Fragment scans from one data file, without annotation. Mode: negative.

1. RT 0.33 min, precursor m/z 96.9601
78.959 (572), 96.960 (999)

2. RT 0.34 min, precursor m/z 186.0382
72.009 (162), 74.025 (59), 118.051 (999)

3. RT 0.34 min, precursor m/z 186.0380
186.038 (999)

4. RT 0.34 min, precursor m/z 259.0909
72.009 (108), 74.024 (41), 118.051 (999), 215.065 (39), 259.091 (335)

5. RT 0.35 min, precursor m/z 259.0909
176.009 (176), 177.013 (8), 178.007 (57), 238.010 (64), 259.091 (999)

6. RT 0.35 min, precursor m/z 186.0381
72.009 (149), 74.025 (67), 118.051 (999)

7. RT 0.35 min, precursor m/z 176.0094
176.009 (999)

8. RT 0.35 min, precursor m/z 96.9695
96.960 (386), 96.970 (999), 97.004 (21)

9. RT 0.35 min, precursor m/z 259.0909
72.009 (104), 74.024 (37), 118.051 (999), 215.065 (34), 259.091 (330)

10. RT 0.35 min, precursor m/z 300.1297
300.130 (999)

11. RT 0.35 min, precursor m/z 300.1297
72.009 (85), 74.025 (35), 118.051 (999), 181.071 (22)

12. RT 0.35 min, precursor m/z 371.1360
128.035 (155), 132.030 (137), 133.025 (52), 135.030 (39), 157.037 (75), 161.045 (25), 164.039 (21), 165.040 (28), 168.034 (347), 177.040 (26), 217.048 (999), 218.052 (65), 219.045 (341), 220.049 (22), 301.107 (173), 371.136 (594)

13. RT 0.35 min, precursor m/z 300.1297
72.009 (77), 74.025 (30), 118.051 (999), 181.072 (21)

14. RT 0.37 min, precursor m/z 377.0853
341.108 (49), 377.085 (999)

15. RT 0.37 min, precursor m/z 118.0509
104.035 (10), 118.051 (999)

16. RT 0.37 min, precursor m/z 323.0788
322.083 (245), 323.079 (999), 323.090 (153)

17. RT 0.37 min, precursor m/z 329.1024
329.102 (999)

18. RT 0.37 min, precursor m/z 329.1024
102.020 (176), 146.046 (999)

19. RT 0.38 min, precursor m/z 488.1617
102.020 (145), 146.046 (999)

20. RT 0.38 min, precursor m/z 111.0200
67.030 (21), 111.020 (999)

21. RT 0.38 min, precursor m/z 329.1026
102.020 (369), 146.046 (999)

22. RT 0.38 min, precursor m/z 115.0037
71.014 (999)

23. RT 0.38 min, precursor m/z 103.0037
59.013 (999), 103.004 (67)

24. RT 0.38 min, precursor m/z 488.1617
102.020 (160), 146.046 (999)

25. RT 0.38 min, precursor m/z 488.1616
102.020 (320), 146.046 (999)

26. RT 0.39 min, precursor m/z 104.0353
100.040 (51), 104.035 (999)

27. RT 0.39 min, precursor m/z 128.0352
82.030 (52), 128.035 (999)

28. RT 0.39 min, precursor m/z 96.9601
78.959 (999), 79.957 (33), 96.960 (750)

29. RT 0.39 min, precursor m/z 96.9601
78.959 (904), 79.957 (38), 96.960 (999)

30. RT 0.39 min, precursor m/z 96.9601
78.959 (999), 79.957 (36), 96.960 (847)
